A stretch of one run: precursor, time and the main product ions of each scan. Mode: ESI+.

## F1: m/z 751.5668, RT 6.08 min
[751.560,100] / [692.496,14] / [625.525,1] / [623.417,2] / [578.525,12] / [568.506,9] / [566.552,2] / [564.521,1] / [476.319,2] / [340.289,1]

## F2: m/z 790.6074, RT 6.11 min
[732.555,100] / [605.543,37] / [604.536,7] / [603.536,4] / [184.074,14]

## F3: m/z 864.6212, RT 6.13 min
[864.618,19] / [806.570,100] / [723.536,8] / [184.074,10]

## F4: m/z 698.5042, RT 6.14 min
[698.506,100] / [681.470,45] / [680.502,2] / [557.491,16] / [462.297,1] / [413.327,2] / [388.262,9] / [339.292,4] / [311.258,17] / [119.085,6]

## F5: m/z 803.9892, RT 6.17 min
[783.567,38] / [782.581,23] / [758.574,15] / [745.469,89] / [621.482,82] / [618.553,100] / [617.540,13] / [604.538,17] / [413.267,15] / [184.072,37]

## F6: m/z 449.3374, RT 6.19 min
[449.337,100] / [431.419,4] / [368.335,3] / [171.144,3] / [152.110,2] / [59.063,62]

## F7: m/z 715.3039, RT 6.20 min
[698.483,12] / [600.528,4] / [600.506,21] / [574.548,3] / [574.489,100] / [573.513,10] / [573.472,6] / [366.366,5] / [313.280,4] / [184.068,12]

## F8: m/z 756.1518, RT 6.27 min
[738.627,38] / [731.591,13] / [697.459,14] / [696.477,12] / [627.547,15] / [627.529,14] / [576.564,12] / [573.477,19] / [185.076,11] / [184.074,100]

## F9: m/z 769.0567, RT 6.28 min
[752.555,3] / [751.557,6] / [580.539,39] / [579.534,100]

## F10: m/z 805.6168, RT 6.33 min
[785.586,11] / [784.577,9] / [747.565,60] / [746.478,93] / [690.648,11] / [650.512,16] / [622.491,79] / [621.492,13] / [606.557,29] / [184.072,100]

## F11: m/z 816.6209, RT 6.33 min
[758.569,100] / [675.537,5] / [631.560,35] / [184.073,13]

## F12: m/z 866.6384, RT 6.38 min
[808.585,100] / [681.582,58] / [184.073,10]

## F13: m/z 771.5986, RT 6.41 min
[754.545,11] / [753.602,3] / [630.541,7] / [628.535,100] / [627.535,6] / [582.545,25] / [581.541,8] / [580.536,12] / [341.307,6]

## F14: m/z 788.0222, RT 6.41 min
[784.593,3] / [784.565,4] / [603.533,100] / [186.077,8] / [185.076,11] / [184.073,38]

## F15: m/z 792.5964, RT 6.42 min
[651.530,13] / [607.558,100] / [606.556,24] / [605.552,17]

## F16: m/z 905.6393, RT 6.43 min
[888.625,58] / [870.626,7] / [808.671,33] / [790.658,100] / [628.605,19] / [628.580,5] / [628.530,7] / [627.521,5] / [340.389,6] / [262.248,7]

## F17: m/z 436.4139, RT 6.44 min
[419.359,23] / [419.325,4] / [418.394,21] / [404.391,100] / [378.385,6] / [354.377,43] / [354.356,13] / [270.313,5] / [163.113,5] / [110.062,12]

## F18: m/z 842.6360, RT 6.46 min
[842.626,32] / [784.584,100] / [701.546,4] / [657.573,14] / [184.071,10]

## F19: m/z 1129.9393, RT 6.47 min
[1129.941,100] / [790.554,22] / [784.600,1] / [747.582,1] / [649.527,4] / [605.549,26] / [340.392,22]

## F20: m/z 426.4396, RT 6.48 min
[426.435,100] / [409.400,8] / [408.424,3] / [376.281,11] / [368.383,23] / [352.399,3] / [338.382,17] / [285.238,6] / [71.088,2] / [59.063,7]

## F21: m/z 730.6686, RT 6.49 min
[730.671,22] / [340.394,100] / [184.073,8]

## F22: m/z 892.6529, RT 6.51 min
[834.602,100] / [812.682,4] / [794.648,5] / [707.592,36] / [184.073,9]

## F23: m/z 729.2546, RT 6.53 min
[603.540,23] / [567.552,50] / [566.540,18] / [549.542,100] / [548.531,44] / [391.285,20] / [339.287,17] / [265.271,20] / [264.265,19] / [184.072,45]

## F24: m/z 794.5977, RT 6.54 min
[794.596,100] / [736.576,43] / [735.575,7] / [653.540,12] / [609.566,4] / [608.558,2] / [607.555,2] / [605.549,1] / [185.076,3] / [184.074,14]

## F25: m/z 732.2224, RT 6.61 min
[591.526,5] / [185.076,11] / [184.073,100]

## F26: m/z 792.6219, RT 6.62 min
[734.570,90] / [651.536,77] / [607.558,100] / [606.554,20] / [605.547,15] / [526.331,3] / [365.305,4] / [184.073,90]

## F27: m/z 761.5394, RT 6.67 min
[759.158,22] / [578.520,3] / [497.345,5] / [496.339,4] / [185.074,38] / [184.961,6] / [184.856,6] / [184.072,100] / [125.000,10] / [86.097,5]

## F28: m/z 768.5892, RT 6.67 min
[768.582,100] / [760.586,3] / [627.535,57] / [184.073,14]

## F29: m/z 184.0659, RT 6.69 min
[124.021,100] / [98.984,99] / [86.101,56] / [86.093,28] / [82.999,82] / [82.993,18]

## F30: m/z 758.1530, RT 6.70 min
[185.076,6] / [184.073,100]

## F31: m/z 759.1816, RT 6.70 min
[757.552,4] / [756.575,5] / [755.609,5] / [735.558,4] / [605.561,4] / [478.317,4] / [186.075,5] / [185.076,16] / [184.073,100]

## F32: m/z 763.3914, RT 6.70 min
[761.152,5] / [187.079,4] / [186.078,33] / [185.076,46] / [184.073,100] / [124.999,3]

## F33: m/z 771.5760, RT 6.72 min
[760.585,36] / [753.607,100] / [591.554,32] / [590.551,6] / [573.543,28] / [572.543,5] / [561.543,5] / [263.255,7] / [262.252,10] / [184.072,15]

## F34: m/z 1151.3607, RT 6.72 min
[1151.363,53] / [783.578,11] / [782.623,3] / [782.571,100] / [761.591,9] / [760.586,97] / [723.483,8] / [599.501,5] / [184.070,8]

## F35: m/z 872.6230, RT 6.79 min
[872.633,19] / [792.671,100] / [630.629,3] / [612.612,7] / [264.269,9]

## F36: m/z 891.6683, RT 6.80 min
[873.637,4] / [811.689,27] / [793.677,100] / [631.621,21] / [630.621,4] / [613.617,8] / [265.273,5] / [264.270,8]

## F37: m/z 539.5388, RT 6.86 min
[521.511,100] / [506.101,7] / [503.506,5] / [418.041,4] / [284.052,5] / [283.054,5] / [282.278,5] / [282.055,7] / [265.272,39] / [264.268,36]

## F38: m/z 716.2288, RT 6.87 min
[601.523,18] / [575.519,88] / [575.493,100] / [340.301,9] / [339.292,4] / [339.281,18] / [326.281,15] / [325.283,33] / [319.262,9] / [184.068,3]

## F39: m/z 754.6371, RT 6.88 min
[736.608,100] / [613.543,4] / [592.564,7] / [574.556,47] / [556.543,15] / [280.264,3] / [262.253,28]

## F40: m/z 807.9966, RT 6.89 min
[749.591,96] / [749.517,39] / [749.485,16] / [652.550,30] / [652.523,12] / [625.536,21] / [625.511,40] / [579.554,9] / [185.073,15] / [184.072,100]

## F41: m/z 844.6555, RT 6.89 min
[786.601,100] / [703.566,28] / [659.597,46] / [184.073,11]

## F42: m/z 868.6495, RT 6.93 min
[810.601,100] / [683.596,44] / [184.073,9]

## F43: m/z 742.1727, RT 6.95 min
[725.511,33] / [724.609,44] / [683.478,12] / [627.537,52] / [627.516,19] / [601.515,100] / [562.550,28] / [278.289,20] / [264.273,20] / [184.074,14]

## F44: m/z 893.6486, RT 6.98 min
[893.638,100] / [835.596,33] / [813.703,69] / [795.668,8] / [775.607,10] / [708.599,35] / [651.649,95] / [650.637,11] / [633.642,46] / [632.639,10]

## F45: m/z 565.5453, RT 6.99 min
[565.538,30] / [547.528,100] / [529.519,9] / [281.266,4] / [280.263,3] / [263.258,25] / [262.252,28] / [250.255,3]

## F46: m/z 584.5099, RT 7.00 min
[584.508,61] / [567.490,11] / [549.479,100] / [548.494,10] / [338.280,15] / [313.261,12] / [312.262,28] / [311.254,11] / [287.249,11] / [285.247,10]

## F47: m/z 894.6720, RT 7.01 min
[836.619,100] / [720.581,3] / [709.606,43] / [650.650,3] / [184.073,9]

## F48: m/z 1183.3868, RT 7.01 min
[1183.387,100] / [1173.761,11] / [1173.261,16] / [1123.726,11] / [1120.694,51] / [1120.361,39] / [1050.191,13] / [993.654,11] / [937.107,14] / [289.151,14]

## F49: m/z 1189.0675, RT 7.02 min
[1184.060,8] / [1183.719,100] / [1183.386,64] / [1173.259,8] / [1120.698,35] / [1120.362,23] / [1087.671,7] / [1050.190,7] / [937.108,7] / [289.151,8]

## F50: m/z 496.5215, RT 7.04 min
[479.484,35] / [479.450,4] / [478.219,6] / [461.456,5] / [438.466,100] / [414.294,3] / [339.289,5] / [59.063,16]

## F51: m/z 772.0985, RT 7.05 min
[769.587,4] / [746.597,4] / [631.560,42] / [630.552,100] / [629.550,17] / [628.533,3] / [610.582,39] / [592.566,20] / [185.077,10] / [184.072,83]

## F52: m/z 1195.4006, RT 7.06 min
[1195.398,8] / [1190.064,7] / [1189.730,9] / [1184.389,66] / [1184.057,100] / [1183.723,7] / [1178.389,10] / [1121.365,15] / [1121.030,30] / [1088.009,6]

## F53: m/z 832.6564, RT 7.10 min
[774.600,100] / [773.513,3] / [649.518,3] / [184.072,17]

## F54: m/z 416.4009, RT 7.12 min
[416.403,82] / [399.340,4] / [340.389,100] / [339.386,24] / [338.379,21] / [58.069,7]

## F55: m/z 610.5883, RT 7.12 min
[610.589,100] / [592.565,27] / [575.499,4] / [574.556,10] / [562.550,4] / [534.524,4] / [282.277,2] / [264.270,15] / [252.270,3] / [59.063,17]

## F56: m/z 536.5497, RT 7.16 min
[518.519,19] / [506.519,5] / [284.289,5] / [283.284,12] / [270.282,4] / [266.275,36] / [265.270,100] / [264.269,40] / [253.270,5] / [252.272,7]

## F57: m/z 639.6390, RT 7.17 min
[639.634,100] / [622.550,2] / [622.429,10] / [534.550,7] / [534.516,9] / [312.297,2] / [311.298,3] / [284.275,2] / [261.130,2] / [88.112,17]

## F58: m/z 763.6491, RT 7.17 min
[761.166,10] / [185.076,39] / [184.073,100] / [125.000,7]

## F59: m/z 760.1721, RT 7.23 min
[185.076,5] / [184.073,100]

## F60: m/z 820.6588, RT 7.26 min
[762.599,100] / [679.566,29] / [635.590,9] / [184.073,17]

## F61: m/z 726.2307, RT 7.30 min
[683.495,8] / [611.545,8] / [585.565,12] / [585.531,45] / [585.504,8] / [390.276,16] / [388.264,51] / [339.288,100] / [337.272,21] / [303.260,8]

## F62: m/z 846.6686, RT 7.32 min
[846.665,26] / [788.616,100] / [184.073,10]

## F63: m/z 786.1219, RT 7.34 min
[783.625,3] / [768.632,4] / [767.650,6] / [185.075,5] / [184.074,100]

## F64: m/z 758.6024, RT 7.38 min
[740.629,100] / [596.587,4] / [578.577,32] / [577.572,12] / [576.570,5] / [560.562,10] / [266.275,4] / [265.270,13] / [264.267,13] / [184.073,7]

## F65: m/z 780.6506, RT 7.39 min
[639.569,100] / [618.580,17] / [602.582,5] / [600.569,31] / [389.297,4] / [388.291,5] / [262.251,15]

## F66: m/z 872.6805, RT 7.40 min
[814.631,17] / [687.627,100]

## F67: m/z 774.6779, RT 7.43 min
[756.631,11] / [633.572,53] / [632.570,6] / [631.568,5] / [612.593,61] / [594.582,44] / [339.289,4] / [185.076,16] / [184.073,100]

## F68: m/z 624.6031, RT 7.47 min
[624.602,100] / [606.582,63] / [588.574,17] / [576.575,5] / [519.448,3] / [353.272,5] / [264.268,15] / [252.270,3] / [250.252,4] / [59.065,7]

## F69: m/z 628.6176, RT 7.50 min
[610.594,43] / [598.593,9] / [282.280,14] / [280.264,14] / [264.268,100] / [262.254,76] / [252.269,6] / [250.255,7]

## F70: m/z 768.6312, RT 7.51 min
[768.624,100] / [725.513,2] / [709.516,3] / [627.536,19] / [606.585,5] / [590.589,2] / [588.568,16] / [576.571,2] / [264.267,3] / [250.250,1]

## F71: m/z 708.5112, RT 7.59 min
[708.512,100] / [663.453,65] / [607.391,32] / [551.328,23] / [495.267,17] / [439.206,4]

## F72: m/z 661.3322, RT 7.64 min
[644.535,80] / [626.524,55] / [362.277,18] / [361.276,23] / [340.295,100] / [339.290,97] / [288.241,16] / [287.236,17] / [270.227,11] / [269.227,12]

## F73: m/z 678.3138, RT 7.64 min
[663.452,10] / [661.445,100] / [643.657,10] / [620.615,19] / [563.539,28] / [291.238,33] / [247.204,43]

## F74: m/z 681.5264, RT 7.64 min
[664.456,100] / [663.455,6] / [608.394,50] / [607.392,12] / [552.332,30] / [551.329,14] / [496.270,20] / [495.266,13] / [440.207,7] / [439.203,5]

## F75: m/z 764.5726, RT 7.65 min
[764.573,100] / [663.454,36] / [607.388,12] / [551.328,7] / [495.268,5] / [184.073,2] / [102.129,14]

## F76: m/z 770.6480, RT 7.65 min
[770.641,76] / [752.642,100] / [608.597,6] / [590.589,39] / [572.579,12] / [264.271,20] / [250.255,4]

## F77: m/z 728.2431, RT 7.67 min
[710.552,4] / [587.542,34] / [462.300,6] / [390.277,49] / [339.291,100]

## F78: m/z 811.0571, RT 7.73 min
[751.585,13] / [648.629,86] / [632.627,10] / [631.621,8] / [630.612,100] / [629.605,16] / [628.602,10] / [266.278,8] / [265.272,21] / [264.269,23]

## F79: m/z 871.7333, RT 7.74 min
[871.731,17] / [813.684,100] / [184.074,14]

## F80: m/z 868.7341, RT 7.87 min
[868.732,100] / [865.961,1] / [810.680,11] / [792.670,39] / [648.625,3] / [630.618,17] / [612.606,4] / [264.268,4] / [59.064,3]

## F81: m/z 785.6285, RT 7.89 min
[767.657,100] / [623.617,7] / [605.605,48] / [604.603,9] / [587.595,16] / [265.272,12] / [264.268,17]

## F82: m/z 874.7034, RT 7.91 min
[816.646,66] / [689.641,100] / [184.072,7]

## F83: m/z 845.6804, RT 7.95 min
[845.674,100] / [828.686,25] / [810.676,2] / [787.669,6] / [666.639,27] / [660.601,10] / [648.630,11] / [186.078,2] / [185.077,3] / [184.073,9]

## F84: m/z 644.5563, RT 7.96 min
[644.550,100] / [627.534,48] / [626.595,7] / [609.530,23] / [515.355,8] / [387.286,7] / [385.277,6] / [361.273,23] / [311.237,14] / [293.230,9]

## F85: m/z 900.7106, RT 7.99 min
[900.703,38] / [842.661,100] / [715.661,10] / [184.074,7]

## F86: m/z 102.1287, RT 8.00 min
[102.128,93] / [60.084,22] / [60.048,100] / [58.069,4]

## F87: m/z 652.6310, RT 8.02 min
[634.625,100] / [616.605,18] / [604.609,4] / [547.469,9] / [407.318,4] / [381.299,9] / [379.286,4] / [355.286,5] / [264.269,12]

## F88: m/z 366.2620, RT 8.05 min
[366.265,22] / [88.113,100]

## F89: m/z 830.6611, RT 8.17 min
[830.671,100] / [812.686,85] / [668.650,11] / [650.635,37] / [649.631,12] / [632.624,27] / [631.621,9] / [265.272,7] / [264.268,7] / [184.073,16]

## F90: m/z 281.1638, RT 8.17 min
[207.090,17] / [206.088,5] / [205.090,4] / [151.029,100] / [150.027,80] / [149.024,59] / [123.033,4] / [122.033,5] / [121.028,3]

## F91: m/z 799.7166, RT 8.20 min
[781.675,100] / [637.633,5] / [619.621,38] / [618.620,6] / [601.612,11] / [265.273,7] / [264.269,16]

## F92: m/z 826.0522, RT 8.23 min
[808.654,3] / [807.691,100] / [685.621,4] / [664.655,8] / [663.644,4] / [646.643,6] / [645.636,42] / [627.626,11] / [263.257,6] / [262.254,13]

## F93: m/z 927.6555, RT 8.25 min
[927.667,100] / [869.682,47] / [868.669,5] / [867.657,12] / [850.670,6] / [810.690,6] / [509.370,14] / [508.368,12] / [449.343,6] / [448.343,3]

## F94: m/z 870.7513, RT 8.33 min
[867.921,10] / [812.697,30] / [794.686,100] / [650.642,7] / [632.633,44] / [614.622,11] / [264.268,11] / [184.073,76] / [59.063,10]

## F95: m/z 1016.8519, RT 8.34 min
[1016.854,100] / [509.548,18] / [508.544,19] / [354.410,88]

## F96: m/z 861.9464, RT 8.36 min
[861.948,35] / [354.410,100]

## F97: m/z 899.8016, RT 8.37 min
[899.797,100] / [839.698,6] / [812.693,23] / [794.680,49] / [650.645,3] / [632.633,17] / [614.623,3] / [509.547,9] / [508.546,6] / [264.270,4]

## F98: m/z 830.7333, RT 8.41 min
[812.689,8] / [795.691,3] / [689.635,24] / [688.627,4] / [668.654,100] / [650.643,57] / [632.630,6] / [184.073,6]

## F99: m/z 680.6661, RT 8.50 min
[680.664,16] / [663.452,100] / [607.391,35] / [575.502,20] / [551.327,26] / [495.264,19] / [439.203,5] / [409.331,5] / [407.316,14] / [383.314,11]

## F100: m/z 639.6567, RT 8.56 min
[622.562,23] / [622.522,37] / [605.549,25] / [604.553,54] / [581.604,100] / [356.374,41] / [322.268,27] / [298.309,48] / [118.127,26] / [59.062,59]

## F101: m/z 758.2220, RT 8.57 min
[758.221,100] / [503.107,10] / [429.089,7] / [415.037,5] / [367.320,2] / [355.072,4] / [341.020,6] / [281.051,13] / [221.083,3] / [184.073,3]

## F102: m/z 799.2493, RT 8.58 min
[799.248,100] / [781.682,24] / [781.646,15] / [780.680,12] / [636.601,8] / [619.628,20] / [392.291,16] / [391.281,26] / [264.265,9] / [184.077,9]

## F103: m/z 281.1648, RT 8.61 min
[281.166,24] / [207.091,19] / [206.089,8] / [205.085,5] / [151.028,100] / [150.026,90] / [149.023,60] / [123.035,3] / [122.032,3] / [121.028,4]

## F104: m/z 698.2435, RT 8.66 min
[698.234,100] / [681.239,23] / [680.647,44] / [557.363,38] / [369.123,61] / [295.113,23] / [295.095,27] / [280.267,23] / [221.088,37] / [207.033,42]

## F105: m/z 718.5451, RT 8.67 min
[718.538,100] / [701.596,24] / [683.595,28] / [603.535,85] / [577.517,76] / [440.506,32] / [439.498,37] / [339.287,57] / [282.278,35] / [184.072,25]

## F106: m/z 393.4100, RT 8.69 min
[393.409,100] / [376.262,13] / [281.167,7] / [280.166,7] / [169.039,4] / [168.039,6] / [167.032,5] / [151.029,23] / [150.027,39] / [149.023,38]

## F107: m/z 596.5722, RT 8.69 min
[578.618,5] / [578.589,6] / [538.590,8] / [538.567,8] / [538.521,100] / [537.577,6] / [509.553,10] / [508.543,5] / [426.389,9] / [59.063,7]

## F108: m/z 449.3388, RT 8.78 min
[449.339,100] / [321.207,8] / [264.078,2] / [59.063,65]

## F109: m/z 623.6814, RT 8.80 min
[623.680,32] / [536.576,100] / [88.113,15]

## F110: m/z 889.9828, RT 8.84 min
[889.975,46] / [872.714,9] / [831.676,6] / [690.648,13] / [689.651,6] / [536.580,3] / [354.411,100]

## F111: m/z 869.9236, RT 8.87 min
[866.682,14] / [866.650,24] / [845.663,10] / [844.684,23] / [826.595,8] / [810.602,33] / [764.701,100] / [686.607,13] / [662.620,8] / [184.071,41]

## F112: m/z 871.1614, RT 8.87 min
[871.155,100] / [868.683,4] / [868.610,6] / [846.695,5] / [765.711,14] / [726.384,6] / [690.675,5] / [690.642,9] / [689.645,16] / [184.073,52]

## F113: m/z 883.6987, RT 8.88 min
[883.696,25] / [873.705,6] / [872.710,100] / [835.612,15] / [711.622,8] / [184.073,11]

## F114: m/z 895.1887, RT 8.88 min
[895.188,51] / [836.622,69] / [835.618,100] / [712.626,41] / [711.627,82] / [690.648,11] / [689.645,27] / [467.256,4] / [146.981,12]

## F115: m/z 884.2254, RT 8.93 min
[874.715,4] / [873.713,97] / [872.711,100] / [836.620,11] / [835.618,13] / [712.628,7] / [711.624,9] / [184.073,21]

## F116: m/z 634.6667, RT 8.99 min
[616.639,100] / [368.388,33] / [355.414,3] / [284.295,12] / [266.284,74]

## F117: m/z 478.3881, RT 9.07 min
[478.389,74] / [88.113,100]

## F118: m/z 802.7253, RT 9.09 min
[784.659,4] / [687.624,15] / [661.608,22] / [640.620,5] / [412.451,100] / [184.073,12]

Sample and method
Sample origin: Mus musculus
Sample: time: 24 weeks of age; material: dorsal root ganglia; strain: C57BL/6; treatment: control diet
Project: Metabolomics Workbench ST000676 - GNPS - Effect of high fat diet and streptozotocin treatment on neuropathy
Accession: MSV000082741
